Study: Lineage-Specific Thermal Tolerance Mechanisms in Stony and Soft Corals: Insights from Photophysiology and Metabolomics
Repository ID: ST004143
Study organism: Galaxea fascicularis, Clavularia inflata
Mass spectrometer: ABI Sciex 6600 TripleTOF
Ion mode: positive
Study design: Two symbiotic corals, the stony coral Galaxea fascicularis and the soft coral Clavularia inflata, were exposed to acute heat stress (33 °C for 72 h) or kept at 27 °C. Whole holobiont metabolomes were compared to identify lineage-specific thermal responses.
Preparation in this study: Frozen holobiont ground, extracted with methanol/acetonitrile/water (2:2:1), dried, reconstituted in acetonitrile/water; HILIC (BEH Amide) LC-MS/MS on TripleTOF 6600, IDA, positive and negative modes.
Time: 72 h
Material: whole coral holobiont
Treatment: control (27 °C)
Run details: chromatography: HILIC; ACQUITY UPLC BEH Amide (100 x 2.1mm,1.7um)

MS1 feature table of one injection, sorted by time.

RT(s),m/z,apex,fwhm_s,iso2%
35,147.117,4.6e6,7,-
35,142.050,4.4e6,7,-
36,499.192,1.4e7,7,-
36,254.102,1.2e7,2,-
36,154.050,1.2e7,9,-
36,194.045,1.1e7,9,-
36,612.240,7.9e6,8,-
36,171.065,7.3e6,4,-
36,114.055,6.7e6,4,-
36,287.237,5.9e6,7,-
36,514.203,5.5e6,3,-
36,117.066,5.2e6,6,-
36,303.232,4.6e6,7,-
37,448.172,1.5e7,3,-
37,598.224,1.5e7,2,-
37,358.150,1.2e7,3,-
37,228.087,1.1e7,7,-
37,478.218,1.1e7,2,-
37,242.102,1.1e7,2,-
37,119.086,1.1e7,4,-
37,765.282,1.0e7,3,-
37,451.342,9.7e6,5,-
37,262.217,6.6e6,3,-
37,556.290,6.1e6,4,-
37,440.166,6.0e6,3,-
37,649.235,6.0e6,3,-
37,283.206,3.5e6,7,-
37,387.180,1.6e7,3,-
37,251.066,1.4e7,3,-
37,464.203,1.4e7,3,-
37,434.156,1.3e7,3,-
37,379.150,1.1e7,3,-
37,396.140,9.3e6,5,-
37,105.070,7.5e6,8,-
37,330.108,5.9e6,6,-
38,187.014,1.5e7,4,-
38,189.029,1.4e7,5,-
38,347.124,1.4e7,4,-
38,245.056,1.4e7,3,-
38,263.066,1.3e7,3,-
38,321.108,9.4e6,9,-
38,642.249,9.2e6,7,-
38,249.087,8.0e6,5,-
38,217.024,7.9e6,8,-
38,275.103,6.6e6,4,-
38,191.045,3.8e6,3,-
39,503.356,1.5e7,2,-
39,323.088,1.5e7,4,-
39,235.071,1.4e7,3,-
39,219.040,1.3e7,4,-
39,525.219,1.3e7,8,-
39,291.061,1.1e7,3,-
39,539.235,1.0e7,5,-
39,628.234,9.9e6,5,-
39,261.087,8.7e6,4,-
39,364.150,8.3e6,9,-
39,567.230,6.7e6,6,-
39,263.102,5.0e6,5,-
39,317.134,1.6e7,3,-
39,414.151,1.5e7,3,-
39,762.557,1.4e7,3,-
39,276.108,1.4e7,3,-
39,375.290,1.4e7,2,-
39,399.140,1.3e7,3,-
39,478.347,1.3e7,2,-
39,126.055,1.3e7,4,-
39,328.103,1.2e7,2,-
39,365.268,1.2e7,2,-
39,423.327,1.2e7,3,-
39,231.040,1.1e7,3,-
39,175.050,1.1e7,4,-
39,419.166,1.1e7,5,-
39,321.242,1.0e7,2,-
39,500.361,1.0e7,3,-
39,388.172,9.9e6,3,-
39,285.221,9.7e6,5,-
39,350.134,9.5e6,5,-
39,293.077,9.0e6,3,-
39,331.304,8.3e6,2,-
39,475.342,8.2e6,4,-
39,203.045,8.1e6,3,-
39,522.374,8.0e6,3,-
39,173.132,7.8e6,5,-
39,201.029,7.2e6,8,-
39,205.122,7.0e6,5,-
39,266.114,6.9e6,3,-
39,512.187,6.8e6,4,-
39,205.061,6.8e6,5,-
39,421.309,6.7e6,3,-
39,201.164,6.6e6,8,-
39,280.227,6.5e6,4,-
39,91.054,6.5e6,9,-
39,404.165,6.0e6,3,-
39,195.076,5.3e6,6,-
39,300.290,5.3e6,4,-
39,118.065,5.2e6,7,-
39,122.024,5.1e6,6,-
39,528.259,4.4e6,5,-
39,161.133,4.4e6,5,-
39,185.133,4.2e6,3,-
39,145.101,3.6e6,5,-
40,393.276,1.5e7,3,-
40,424.317,1.2e7,3,-
40,505.340,1.1e7,3,-
40,544.387,8.8e6,3,-
40,566.400,8.1e6,2,-
40,456.334,7.8e6,3,-
40,590.427,6.8e6,3,-
40,253.082,5.7e6,7,-
40,167.045,5.5e6,4,-
40,183.117,4.1e6,3,-
41,179.045,6.7e6,3,-
41,588.413,5.6e6,3,-
41,225.087,5.1e6,5,-
41,524.220,3.0e6,7,-
41,410.233,8.7e6,9,-
41,572.504,8.2e6,5,-
41,321.156,5.6e6,9,-
41,428.243,5.1e6,8,-
41,660.252,4.8e6,8,-
41,779.298,4.8e6,8,-
41,798.313,4.7e6,7,-
41,299.124,4.1e6,10,-
41,635.256,4.0e6,10,-
41,535.280,3.8e6,5,-
41,709.294,3.5e6,7,-
41,922.356,3.2e6,10,-
41,114.055,3.2e6,7,-
42,319.150,1.0e7,7,-
42,734.557,7.3e6,4,-
42,674.267,7.2e6,9,-
42,73.919,5.6e6,8,-
42,720.541,5.4e6,8,-
42,578.175,5.3e6,10,-
42,75.476,5.1e6,8,-
42,505.291,4.9e6,7,-
42,558.488,4.8e6,5,-
42,447.197,4.7e6,8,-
42,812.332,4.7e6,5,-
42,648.260,4.6e6,5,-
42,597.317,3.6e6,8,-
42,412.249,3.3e6,7,-
42,700.292,3.2e6,10,-
42,554.493,2.9e6,3,-
42,536.206,2.4e6,5,-
42,501.296,2.4e6,7,-
43,562.201,1.4e7,10,-
43,356.352,6.9e6,5,-
43,717.237,6.7e6,15,-
43,674.365,5.2e6,7,-
43,825.340,5.1e6,8,-
43,310.238,4.5e6,11,-
43,936.372,4.4e6,9,-
43,571.202,2.9e6,10,-
43,758.288,2.6e6,8,-
43,766.288,2.6e6,5,-
43,673.233,1.9e6,5,-
43,703.223,7.7e6,13,-
43,162.103,3.4e6,78,-
43,363.228,3.1e6,3,-
43,425.175,2.3e6,4,-
43,784.296,2.3e6,5,-
43,745.354,2.2e6,7,-
43,485.301,2.1e6,5,-
44,145.061,9.4e6,3,-
44,193.024,9.0e6,5,-
44,239.066,5.8e6,7,-
44,163.098,4.1e6,99,-
44,113.035,3.9e6,4,-
44,385.179,3.2e6,9,-
44,577.220,2.6e6,11,-
44,385.161,2.5e6,6,-
44,123.067,2.1e6,16,-
45,737.289,3.5e6,5,-
45,362.268,1.9e6,3,-
45,303.119,1.2e7,5,-
45,294.243,7.6e6,52,-
45,723.272,6.2e6,4,-
45,111.092,5.3e6,74,-
45,433.182,5.2e6,8,-
45,149.082,3.7e6,98,-
45,374.363,2.6e6,5,-
45,96.081,2.3e6,19,-
45,188.093,1.9e6,14,-
45,125.107,1.7e6,39,-
45,151.098,1.6e6,17,-
45,133.076,1.6e6,73,-
46,257.077,1.0e7,3,-
46,409.331,2.8e6,3,-
46,572.437,2.4e6,3,-
46,355.248,2.3e6,5,-
46,225.051,2.1e6,3,-
47,608.256,5.1e6,3,-
47,213.113,2.0e6,96,-
47,806.338,1.9e6,3,-
47,404.279,1.8e6,3,-
47,97.076,1.3e7,99,-
47,386.399,9.3e6,6,-
47,612.240,7.0e6,3,-
47,598.224,6.2e6,5,-
